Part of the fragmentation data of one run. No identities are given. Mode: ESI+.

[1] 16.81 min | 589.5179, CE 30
589.5222 (100), 95.0852 (66), 81.0697 (45), 109.1019 (44), 97.1010 (43), 69.0698 (40), 413.3445 (32), 476.1640 (32), 83.0852 (32), 536.3749 (32)

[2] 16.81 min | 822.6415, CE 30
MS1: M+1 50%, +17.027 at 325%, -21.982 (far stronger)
822.6430 (100), 184.0732 (47), 185.0767 (16), 186.0782 (16), 187.0811 (4), 159.8211 (3)

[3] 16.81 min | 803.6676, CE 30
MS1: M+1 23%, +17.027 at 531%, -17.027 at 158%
184.0731 (100), 251.2562 (20), 250.2531 (14), 185.0753 (5)

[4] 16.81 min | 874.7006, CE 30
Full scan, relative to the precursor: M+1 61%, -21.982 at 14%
184.0730 (100), 816.6459 (6), 613.8577 (4), 180.8313 (4), 650.6126 (4), 527.4657 (4), 116.0814 (3), 299.8507 (3)

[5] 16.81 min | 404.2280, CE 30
327.8759 (100), 58.8144 (100), 137.4770 (95), 113.4307 (91), 154.1011 (90), 63.5688 (84)

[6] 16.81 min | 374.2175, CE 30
64.0967 (100), 367.0094 (89), 126.1274 (88), 238.2556 (88), 133.9734 (87), 58.9390 (85), 78.0267 (85), 60.9740 (85), 89.9154 (84), 327.9154 (84), 66.9372 (84), 319.0363 (83), 361.2882 (82), 197.1639 (81), 345.9056 (80), 189.1204 (78), 73.0214 (78), 258.1518 (76), 103.0419 (75), 91.8706 (75), 330.0027 (74), 65.0752 (73)

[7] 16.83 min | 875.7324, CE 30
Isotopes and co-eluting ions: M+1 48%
184.0732 (100), 529.1445 (3), 137.8223 (3), 300.2308 (3)

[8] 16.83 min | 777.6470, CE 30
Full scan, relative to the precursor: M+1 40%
184.0741 (100), 185.0764 (33), 663.8946 (28), 576.7714 (26), 93.8661 (26), 528.0799 (26), 129.9644 (25), 591.0352 (23)

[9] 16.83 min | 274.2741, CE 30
274.2739 (100), 113.0597 (25), 56.6753 (22), 63.7352 (21), 56.2490 (21), 66.3127 (20), 65.3967 (19)

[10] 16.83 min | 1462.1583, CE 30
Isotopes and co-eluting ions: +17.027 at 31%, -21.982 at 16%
591.5721 (100), 339.2909 (35), 325.2716 (18), 184.0738 (13), 392.2957 (9), 589.5554 (7), 592.5747 (7), 646.7961 (7), 169.0873 (6), 313.2795 (6), 235.7851 (6)

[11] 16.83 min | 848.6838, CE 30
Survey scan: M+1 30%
184.0734 (100), 116.1436 (5), 680.1503 (4)

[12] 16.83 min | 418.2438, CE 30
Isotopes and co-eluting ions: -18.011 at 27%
392.5115 (100), 84.5924 (91), 251.3408 (91), 295.0599 (89), 85.1425 (89), 109.2079 (83), 128.6778 (82)

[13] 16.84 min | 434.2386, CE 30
273.4727 (100), 57.7520 (92), 85.8870 (86), 95.8201 (80), 140.0555 (75)

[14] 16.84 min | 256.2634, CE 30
256.2622 (100), 159.5121 (15)

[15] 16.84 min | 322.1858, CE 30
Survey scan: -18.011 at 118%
201.9943 (100), 184.9634 (81), 148.8056 (79), 52.7189 (78), 59.4334 (78), 143.5992 (76)

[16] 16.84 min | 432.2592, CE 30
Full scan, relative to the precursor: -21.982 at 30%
88.1122 (100), 53.0465 (54), 396.6830 (51), 128.1556 (51)

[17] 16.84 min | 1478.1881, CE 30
591.5731 (100), 760.0961 (85), 499.2262 (83), 250.9828 (79), 743.7532 (66)

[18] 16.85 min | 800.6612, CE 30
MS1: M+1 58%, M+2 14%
184.0731 (100), 250.2528 (86), 602.5869 (24), 238.2529 (14), 236.2370 (12), 268.2635 (8), 590.5874 (7), 620.5965 (6), 604.6042 (6), 251.2567 (4), 86.0964 (4), 617.5579 (3), 370.3681 (3), 185.0764 (3), 603.5920 (3), 224.2385 (2)

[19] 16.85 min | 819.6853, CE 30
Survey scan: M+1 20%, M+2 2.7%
184.0732 (100), 185.0765 (29), 186.0776 (19), 86.0963 (4), 124.9999 (2)

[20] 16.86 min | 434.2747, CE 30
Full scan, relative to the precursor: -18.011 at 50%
88.1119 (100), 80.5616 (85), 112.8715 (78), 63.5452 (74), 336.1630 (73)

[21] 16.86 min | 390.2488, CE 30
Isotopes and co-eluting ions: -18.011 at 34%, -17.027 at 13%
149.0230 (100), 71.0853 (15), 167.0336 (15), 302.3402 (8), 239.9962 (7)

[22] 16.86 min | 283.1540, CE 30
259.2685 (100), 76.8793 (97), 168.1432 (94), 84.0350 (93), 53.9781 (92), 121.8579 (89), 99.9817 (88), 112.9208 (88), 50.9005 (87), 159.1172 (86), 181.8128 (85), 51.0656 (84), 63.0820 (84), 94.0873 (84), 91.9310 (84), 177.1352 (84), 76.0766 (81), 102.8511 (80), 86.9905 (79), 189.0459 (79), 244.7827 (78), 217.0845 (78)

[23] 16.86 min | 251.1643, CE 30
66.5449 (100), 73.6997 (94)

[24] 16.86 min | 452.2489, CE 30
89.0589 (100), 133.0856 (81), 59.0604 (80), 239.1494 (78), 88.1121 (65), 79.0578 (61), 342.3884 (55), 394.4480 (55), 69.9490 (53)

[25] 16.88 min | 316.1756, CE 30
77.3851 (100), 216.0050 (91), 222.7428 (89), 56.6149 (88)

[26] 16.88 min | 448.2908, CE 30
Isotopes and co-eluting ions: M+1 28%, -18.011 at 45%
88.1121 (100), 59.0603 (53), 52.4053 (26), 119.3548 (26), 104.4585 (23), 114.9824 (22)

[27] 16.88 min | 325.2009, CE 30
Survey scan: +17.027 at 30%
114.7332 (100), 58.2920 (95), 111.2498 (87)

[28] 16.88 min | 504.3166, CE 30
88.1121 (100), 59.0604 (43), 216.4615 (32), 155.4001 (31), 250.3448 (31), 57.2086 (29), 231.0284 (28)

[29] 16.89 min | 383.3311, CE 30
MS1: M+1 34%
383.3302 (100), 153.6895 (24), 88.1609 (24), 142.0152 (23), 351.5995 (22), 118.2827 (22), 141.6926 (22), 126.0793 (19)

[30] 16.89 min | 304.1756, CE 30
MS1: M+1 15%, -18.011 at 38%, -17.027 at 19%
279.8804 (100), 128.7526 (97), 104.4853 (97), 248.5583 (93), 177.3496 (85), 164.2454 (83), 63.5859 (78), 152.1628 (77)

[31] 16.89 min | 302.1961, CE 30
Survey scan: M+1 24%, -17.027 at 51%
101.6655 (100), 179.1062 (84), 57.4442 (84), 81.9453 (81), 87.1718 (79)

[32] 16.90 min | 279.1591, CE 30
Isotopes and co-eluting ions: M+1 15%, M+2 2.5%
149.0231 (100)

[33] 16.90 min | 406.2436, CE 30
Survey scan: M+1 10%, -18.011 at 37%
88.1120 (100), 363.7086 (70), 158.7213 (64), 169.6302 (64), 99.0057 (60)

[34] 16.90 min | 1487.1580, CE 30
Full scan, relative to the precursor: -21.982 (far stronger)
591.5707 (100), 755.5689 (72), 756.5815 (66), 754.5638 (64), 164.0083 (60), 712.5412 (58), 539.7047 (47), 415.0643 (45), 565.9534 (42), 447.4733 (40)

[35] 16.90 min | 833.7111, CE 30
653.6275 (100), 268.2632 (49), 635.6199 (28), 269.2671 (21), 250.2535 (21), 286.2734 (20), 652.6257 (19), 102.1274 (19), 251.2566 (10), 287.2780 (10), 591.5700 (8), 238.2533 (8), 654.6335 (7), 671.6370 (7), 184.0746 (4), 444.8764 (4), 806.2828 (4), 617.6109 (4)

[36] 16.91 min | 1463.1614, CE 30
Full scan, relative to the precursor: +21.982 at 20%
591.5731 (100), 592.5754 (15), 184.0753 (10), 257.7597 (9), 176.9955 (8)

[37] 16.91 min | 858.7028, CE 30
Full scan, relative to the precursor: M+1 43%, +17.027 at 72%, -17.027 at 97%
113.0600 (100), 676.5621 (45), 173.0803 (45), 184.9351 (41)

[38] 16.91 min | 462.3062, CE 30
88.1120 (100), 99.0671 (40), 102.1275 (38), 246.0255 (38), 350.1661 (36), 99.0758 (35), 273.9820 (35), 316.9207 (34), 214.8517 (33)

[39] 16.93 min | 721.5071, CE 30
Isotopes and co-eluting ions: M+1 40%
231.5314 (100), 301.4747 (98), 88.1117 (93), 101.4264 (80), 79.7029 (79)

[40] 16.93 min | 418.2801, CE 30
88.1120 (100), 59.0603 (81), 74.0966 (59), 113.0596 (43)

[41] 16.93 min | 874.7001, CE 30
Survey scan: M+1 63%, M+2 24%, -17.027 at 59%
184.0737 (100), 128.8177 (48), 243.4421 (47), 285.5187 (46), 219.3721 (46), 626.6169 (46), 215.3919 (42), 437.6795 (42), 267.3734 (40)

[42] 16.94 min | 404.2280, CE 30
88.1120 (100), 59.0604 (26), 54.1150 (23)

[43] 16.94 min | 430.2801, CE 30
88.1121 (100), 102.1277 (54), 229.1145 (35), 74.0547 (28), 76.0638 (27)

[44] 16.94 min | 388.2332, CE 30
88.1118 (100), 102.1278 (25), 63.9036 (24), 284.2966 (20)

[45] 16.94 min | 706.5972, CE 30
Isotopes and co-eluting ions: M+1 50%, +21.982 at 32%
551.3250 (100), 495.2705 (76), 369.1958 (45), 102.1290 (42), 239.2347 (40), 262.8446 (39), 103.0466 (38), 230.1507 (38)

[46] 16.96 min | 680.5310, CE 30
680.5307 (100), 551.3282 (84), 495.2661 (71), 607.3909 (50), 594.7658 (31), 203.7795 (28), 119.9988 (26), 163.8868 (22)

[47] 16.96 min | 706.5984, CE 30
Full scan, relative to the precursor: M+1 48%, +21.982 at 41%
551.3295 (100), 495.2658 (81), 607.3942 (58), 663.4581 (33), 310.1113 (17), 620.0905 (15), 608.4174 (14)

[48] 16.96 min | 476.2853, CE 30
88.1118 (100), 59.0604 (91), 102.1278 (75), 383.0127 (58), 181.1027 (53), 74.0962 (50)

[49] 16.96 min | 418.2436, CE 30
88.1120 (100), 59.0604 (50), 130.1605 (36), 246.2283 (34)

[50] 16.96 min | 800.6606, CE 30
184.0732 (100), 250.2537 (10), 236.2364 (7), 86.0965 (6), 373.2177 (6), 138.9760 (6), 200.8880 (6)

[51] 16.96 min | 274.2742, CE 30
274.2737 (100), 113.0594 (25), 193.1233 (17), 111.0809 (13), 211.1310 (12)

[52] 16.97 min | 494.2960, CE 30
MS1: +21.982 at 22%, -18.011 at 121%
59.0598 (100), 94.8943 (99), 65.0597 (97), 121.0738 (91)

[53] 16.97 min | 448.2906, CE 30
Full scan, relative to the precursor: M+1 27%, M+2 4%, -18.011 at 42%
88.1118 (100), 76.0594 (21), 111.8196 (19), 82.7908 (19), 102.5410 (18), 132.6801 (17)

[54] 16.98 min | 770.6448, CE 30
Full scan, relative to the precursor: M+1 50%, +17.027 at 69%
770.6490 (100), 170.0815 (48), 226.1447 (45), 238.1451 (43), 81.0698 (34), 294.2065 (30), 184.0739 (27), 95.0858 (26), 149.1321 (26), 152.0709 (22), 607.5630 (19), 140.0708 (18), 121.1009 (17), 133.1013 (16), 184.0955 (14), 176.0486 (14)

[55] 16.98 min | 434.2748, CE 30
88.1121 (100), 59.0605 (64), 92.0525 (47), 428.2651 (40), 309.2599 (35), 379.7234 (33)

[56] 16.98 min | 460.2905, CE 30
159.0665 (100), 119.0860 (87), 383.3146 (69), 88.1121 (41), 185.9843 (30), 412.7199 (27), 328.1339 (25)

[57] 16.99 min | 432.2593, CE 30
88.1122 (100), 159.0653 (34), 109.1008 (31), 60.5784 (31), 74.1342 (30)

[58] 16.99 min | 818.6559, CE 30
184.0732 (100), 185.0766 (11), 86.0963 (3)

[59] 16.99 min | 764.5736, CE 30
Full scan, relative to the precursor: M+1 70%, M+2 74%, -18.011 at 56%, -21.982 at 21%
102.1275 (100), 146.8116 (12), 102.4360 (11), 129.3360 (10)

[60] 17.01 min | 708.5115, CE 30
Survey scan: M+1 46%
551.3289 (100), 495.2663 (86), 607.3903 (81), 663.4538 (31), 439.1978 (12), 124.9000 (10), 301.0559 (10), 134.8244 (9), 316.8595 (9)

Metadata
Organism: Caenorhabditis elegans
MS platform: Thermo Orbitrap ID-X Tribrid
Run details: time: day 1 adult; method: positive mode lipidomics, C18; genotype: wild type; material: whole worms (day 1 adults); medium: NGM plates with OP50, 51 mM NaCl; sample source: C.Elegans tissue
Study: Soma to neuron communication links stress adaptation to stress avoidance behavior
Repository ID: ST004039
